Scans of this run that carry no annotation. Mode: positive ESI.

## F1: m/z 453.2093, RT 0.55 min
453.2101[1000]
451.2128[180]
84.0816[23]
395.4794[20]
393.2006[20]
193.0046[14]
234.0249[13]
140.0130[13]
393.2532[12]
347.8264[11]
348.8534[10]
422.9831[10]
395.2176[10]
124.0406[9]
223.1435[9]
272.1048[9]
239.8706[9]
417.1684[9]
204.0667[8]
240.9783[8]
194.0355[8]
270.9969[8]
336.8433[8]
130.0833[7]
426.1082[7]
147.1171[7]
250.9215[7]
337.1483[7]
403.8243[7]
375.8501[7]
413.2371[7]
428.1583[7]
165.0546[6]
192.0992[6]
237.0589[6]
450.6782[5]

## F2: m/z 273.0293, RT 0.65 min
114.9725[1000]
251.0272[282]
176.9690[277]
91.0544[262]
183.0312[233]
123.1154[228]
207.9353[213]
160.1065[208]
148.9861[203]
159.9794[198]
142.0089[193]
205.0165[188]
128.9596[183]
256.2305[183]
165.0557[173]
118.9324[168]
193.9894[163]
128.0687[158]
136.9520[158]
189.1465[158]
130.9429[153]
247.0830[153]
222.0176[149]
225.0691[149]
111.9692[139]
124.9668[139]
135.9464[139]
271.0545[134]
130.0942[124]
184.9874[124]
188.9462[124]
233.0100[124]
263.8348[124]
171.1372[119]
235.9621[119]
186.0023[114]

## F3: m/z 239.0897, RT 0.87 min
239.0878[1000]
133.0864[110]
179.0211[103]
96.9403[84]
181.9511[71]
188.9743[69]
83.0868[67]
232.9349[67]
170.9642[54]
184.9147[54]
237.0189[47]

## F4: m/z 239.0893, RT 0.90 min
239.0898[1000]
89.0590[276]
216.0381[118]
215.1396[115]
181.0458[77]
204.9392[40]

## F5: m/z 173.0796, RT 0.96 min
173.0783[1000]
150.0140[860]
132.0021[311]
148.9740[281]
84.9605[204]
130.9676[192]
149.9377[189]
143.0629[177]
154.9634[152]
151.0497[131]
90.0558[119]
95.0847[116]
155.1015[113]
120.9787[107]
128.0465[107]
139.9869[107]
131.0676[104]
158.0858[94]
169.9509[94]
120.9604[91]
87.0441[85]
109.0971[85]
154.0752[82]
112.9538[79]
131.9291[79]
122.0212[73]
108.9583[52]

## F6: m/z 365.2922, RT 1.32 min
156.1375[1000]
183.1497[741]
184.1506[137]
169.7929[90]
334.8745[90]
116.0704[86]
343.0797[86]
85.0667[79]
111.0830[76]
138.9839[76]
305.3597[76]
247.8830[72]
358.8863[72]
157.1408[69]
169.0562[69]
251.0985[69]
337.8732[69]
337.2154[67]
315.8843[51]
209.1929[49]
242.8727[46]
336.1613[44]
257.9333[42]
180.2249[30]
322.3558[28]

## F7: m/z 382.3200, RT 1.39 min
183.1501[1000]
156.1367[303]
184.1504[105]
199.1325[49]
202.1299[37]
89.0592[34]
269.0968[32]
293.1959[32]
331.1248[31]
365.7914[30]
203.0824[30]
205.0051[28]
342.8617[28]
315.8843[27]
258.1203[27]
198.0688[26]
230.0486[26]
200.1356[25]
255.0646[25]
336.2125[25]
293.6949[24]
351.9009[24]
164.9586[23]
248.1263[23]
336.1755[23]
348.1493[23]
235.0946[22]
326.0566[22]
139.0207[20]
334.1834[20]
351.1883[20]
354.8214[20]
254.0938[20]
278.0605[20]
357.2078[19]
198.1859[18]

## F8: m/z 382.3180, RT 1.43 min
183.1483[1000]
156.1375[366]
184.1532[105]
230.1095[105]
199.1306[86]
331.2167[59]
293.1894[54]
242.0603[43]
367.2234[42]
293.1165[37]
118.9427[35]
305.2946[32]
334.1711[29]
157.1418[27]
221.1340[27]
195.9794[26]
203.0063[26]
188.0132[26]
211.1261[26]
248.1109[26]
135.0776[25]
257.1125[25]
296.1407[25]
258.0673[24]
348.8802[24]
332.1634[24]
205.1309[22]
220.0920[22]
367.8185[22]
107.0862[19]
157.0504[19]
230.0684[18]
171.1366[18]
280.9868[18]
365.8381[17]
223.1147[15]

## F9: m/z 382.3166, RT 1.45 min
183.1496[1000]
156.1392[497]
199.1322[111]
157.1405[46]
184.1440[45]
367.2227[43]
120.9560[41]
352.1757[35]
239.0979[30]
247.1691[29]
359.8727[29]
202.0277[28]
241.0535[24]
144.9557[23]
189.0760[23]
331.1694[23]
349.2084[23]
345.0218[23]
351.9631[23]
371.2097[23]
196.0331[22]
212.0931[22]
293.2010[22]
321.2100[22]
151.0284[21]
184.9685[21]
222.9486[21]
331.2194[21]
173.9991[21]
200.1299[20]
230.1046[20]
157.8971[19]
256.0735[18]
335.1545[18]
84.9601[17]
131.9853[17]

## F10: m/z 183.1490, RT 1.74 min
159.9698[1000]
156.1394[832]
131.9737[770]
183.1470[669]
97.9686[469]
141.9573[379]
113.9640[306]
177.9777[267]
115.9767[149]
85.0681[147]
178.9940[92]
157.1431[85]
117.9799[80]
171.9652[78]
166.1673[76]
100.0090[71]
132.9466[71]
138.9943[71]
149.9813[60]
125.0689[51]
131.9424[44]
180.0136[39]
160.9662[34]

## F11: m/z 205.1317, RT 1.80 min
205.1298[1000]
178.1218[126]
163.9394[56]
196.1271[43]
176.9678[42]
181.9512[31]
131.9741[18]
146.9588[18]

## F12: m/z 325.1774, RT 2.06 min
182.0813[1000]
164.0710[479]
136.0746[274]
183.0838[179]
183.0629[129]
126.0934[111]
159.9654[97]
298.6913[95]
262.1489[92]
177.1649[84]
285.8929[84]
264.8835[76]
285.2828[76]
303.2887[76]
274.9172[71]
122.0629[63]
165.0695[63]
288.1548[63]
298.8856[63]
129.0532[53]
291.1678[47]

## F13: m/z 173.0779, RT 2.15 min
173.0783[1000]
130.9646[202]
150.0134[194]
154.0840[194]
131.9281[158]
149.9411[119]
146.9947[103]
108.9123[91]
159.0712[71]

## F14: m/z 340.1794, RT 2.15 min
340.1785[1000]
89.0604[127]
241.1561[62]
164.0657[55]
303.0185[55]
196.0862[49]
210.0785[49]
331.2173[47]
334.2299[47]
212.1283[46]
338.1765[45]
172.9766[43]
210.1110[43]
166.1277[42]
335.1997[42]
235.0113[39]
159.9913[36]
321.2616[36]
321.3062[36]
136.9305[32]
194.0390[30]
297.9808[28]
310.9153[28]
237.2896[16]

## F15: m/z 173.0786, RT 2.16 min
173.0776[1000]
149.9400[304]
150.0140[253]
148.0719[145]
170.0861[142]
120.9813[138]
131.9796[131]
84.9594[111]
125.9649[111]
133.0984[111]
107.9500[107]
148.9780[107]
118.9036[90]
117.9751[83]
168.0271[80]
131.9317[62]
167.8590[38]

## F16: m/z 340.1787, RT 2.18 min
340.1806[1000]
164.0671[268]
186.0244[199]
184.0821[134]
338.1685[134]
203.9361[127]
248.8287[127]
316.9170[127]
109.0645[124]
276.1157[124]
326.8802[124]
102.0694[120]
157.0832[120]
288.0256[120]
328.9984[120]
221.1388[117]
332.2084[113]
181.0419[110]
296.0070[110]
167.0959[107]
146.9041[103]
155.1030[100]
137.0607[89]
267.0669[89]
282.0447[89]
163.0797[86]
323.8790[86]
334.1666[86]
275.1864[79]
213.0420[76]
297.0894[41]

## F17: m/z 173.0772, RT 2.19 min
173.0790[1000]
143.9987[254]
108.0863[219]
166.9839[191]
85.9409[188]
122.0163[156]
155.1039[156]
134.0156[137]
153.9602[125]
126.0966[117]
84.9616[105]
95.0855[105]
130.9653[98]
150.0115[94]
167.9963[55]

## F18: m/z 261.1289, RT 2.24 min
261.1303[1000]
214.9415[170]
214.1753[156]
81.0715[127]
142.1213[112]
218.1589[87]
225.0202[87]
154.9310[83]
255.9206[65]

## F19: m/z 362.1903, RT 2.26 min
362.1917[1000]
166.0986[70]
89.0618[56]
133.0854[52]
360.1937[41]
141.0745[37]
273.1356[37]
301.2533[32]
359.7171[28]
121.1014[27]
322.0941[27]
230.0959[25]
249.0436[24]
177.1096[23]
269.8953[23]
99.1195[22]
225.1110[22]
251.9804[21]
254.9187[21]
180.0243[20]
248.9513[20]
97.0638[20]
357.2320[19]
298.2833[16]
255.2275[14]
360.3318[12]

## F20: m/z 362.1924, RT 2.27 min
362.1940[1000]
89.0593[107]
360.1878[89]
133.0851[85]
177.1088[75]
166.0864[59]
251.0778[49]
142.9857[48]
247.2527[48]
86.0993[34]
188.1109[34]
169.9378[32]
254.8846[32]
338.7984[31]
97.1007[30]
273.9534[30]
254.0929[29]
360.0678[29]
206.9762[28]
210.1161[28]
107.0699[26]
121.0270[25]
178.1121[23]
340.7895[23]
227.0425[22]
221.0750[21]
229.0941[21]
360.6722[21]
317.2520[20]
327.0902[20]
124.0688[17]
231.0941[17]
259.8434[16]
337.1991[16]

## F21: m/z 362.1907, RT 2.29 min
362.1922[1000]
89.0578[78]
360.1972[75]
90.0636[67]
111.0766[51]
146.0904[43]
80.0548[42]
151.0435[42]
175.1046[40]
195.1198[39]
216.0220[39]
334.8670[38]
211.2065[37]
183.1035[36]
324.1129[36]
117.0904[35]
137.0460[35]
270.1177[35]
226.1758[34]
265.1433[34]
325.2104[34]
326.8819[34]
130.9333[33]
290.1884[32]
292.9195[32]
360.6870[32]
121.0499[31]
129.0716[31]
138.0887[31]
201.0456[31]
306.8766[30]
359.6754[28]
342.0161[27]
360.2365[27]
179.1176[26]
147.0209[23]

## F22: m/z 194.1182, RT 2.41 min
194.1174[1000]
151.0994[193]
150.0809[150]

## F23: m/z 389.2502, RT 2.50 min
389.2466[1000]
387.2371[165]
149.0286[85]
95.0478[83]
303.1427[78]
286.1940[73]
144.0712[72]
136.0058[70]
383.2982[70]
311.1589[67]
225.1352[65]
357.1878[65]
213.0730[64]
237.0934[64]
89.0589[60]
239.0878[60]
318.9785[60]
338.8207[60]
369.3462[59]
223.0897[55]
223.9843[55]
344.1774[55]
156.9876[52]
202.9671[52]
288.0713[52]
386.0762[50]
387.1092[50]
282.8407[49]
329.1809[49]
337.2301[47]
327.1152[46]
330.9829[46]
387.1648[46]
259.0385[44]
359.0742[44]
113.0842[41]

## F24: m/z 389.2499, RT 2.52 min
389.2498[1000]
387.2339[127]
387.1268[70]
149.0312[49]
363.1197[48]
205.1286[45]
340.2871[39]
111.1204[39]
165.0662[38]
100.0737[36]
283.1496[36]
315.0855[34]
154.1236[31]
178.1187[27]
146.0584[27]
172.0403[27]
95.0842[26]
144.0778[26]
158.9218[26]
270.1354[26]
309.1766[26]
311.9925[25]
154.0260[24]
141.0721[23]
121.0293[23]
261.9307[23]
267.0923[23]
109.1006[22]
127.9608[21]
149.0917[21]
178.0784[21]
255.1201[21]
271.1042[21]
99.0782[20]
161.1323[20]
309.3585[20]

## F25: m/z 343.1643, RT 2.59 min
343.1618[1000]
341.1501[124]
341.2673[86]
320.7349[81]
341.2077[81]
327.0872[80]
312.1663[73]
329.6816[72]
320.0480[66]
244.0950[64]
324.2992[58]
254.0609[57]
157.0660[55]
187.1389[55]
135.1173[54]
136.0780[54]
212.1142[52]
257.1202[52]
107.0871[51]
270.0999[51]
149.0835[49]
279.0573[49]
297.1507[49]
138.0246[47]
302.3587[46]
146.0238[44]
237.0389[43]
121.0288[41]
170.1048[41]
299.8507[41]
339.7397[41]
253.0697[40]
289.1836[40]
325.1183[40]
259.0741[38]
177.0944[37]

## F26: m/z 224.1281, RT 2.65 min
224.1267[1000]
194.0817[160]
151.0977[100]
110.1006[97]
165.0582[92]
105.0711[80]
205.1216[77]
180.1057[72]
152.1079[69]
214.0795[66]
88.0436[49]

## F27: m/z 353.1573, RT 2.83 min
353.1548[1000]
351.2118[207]
235.1359[183]
293.1330[177]
351.1772[168]
173.0941[108]
180.0803[106]
95.0519[101]
211.1439[97]
142.0797[95]
311.1528[93]
143.0834[82]
291.1359[82]
81.0713[80]
307.8209[78]
310.2429[78]
220.1342[71]
225.1589[71]
251.1748[71]
297.1452[71]
191.1080[69]
297.0564[69]
294.1315[65]
307.8683[65]
196.9940[62]
333.1311[62]
127.0189[58]
241.1593[58]
224.0119[56]
291.1607[54]
293.3482[54]
217.1585[52]
308.2198[52]
249.1509[50]
269.0987[41]
162.0820[32]

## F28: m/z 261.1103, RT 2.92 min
261.1128[1000]
182.0233[96]
246.1493[86]
170.0927[83]
151.0254[80]
109.1018[64]
242.2060[56]
117.0655[40]

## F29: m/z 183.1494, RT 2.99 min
156.1375[1000]
183.1477[508]
179.9610[110]
131.9727[108]
97.9700[78]
132.9973[78]
141.1298[78]
95.0480[74]
125.0969[69]
141.9567[57]

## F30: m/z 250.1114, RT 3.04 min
182.0478[1000]
250.1105[774]
134.0475[200]
165.0233[174]
203.0927[105]
152.0587[103]
167.0250[92]
146.0458[85]
184.9977[82]
143.0005[77]
129.0650[72]
191.9764[69]
241.1272[69]
196.1424[62]
121.0279[59]
179.0196[56]

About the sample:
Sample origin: Homo sapiens
Mass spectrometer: maXis
Study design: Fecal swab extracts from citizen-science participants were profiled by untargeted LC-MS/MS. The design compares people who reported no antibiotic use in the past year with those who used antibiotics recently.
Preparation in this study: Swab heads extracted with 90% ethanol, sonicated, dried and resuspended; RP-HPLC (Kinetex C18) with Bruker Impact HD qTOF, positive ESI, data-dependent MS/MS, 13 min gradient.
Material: feces (swab extract)
Method: RP C18 LC-MS/MS positive, maXis qTOF
Extract: 90% ethanol
Project: AMG 500 antibiotics 09222016
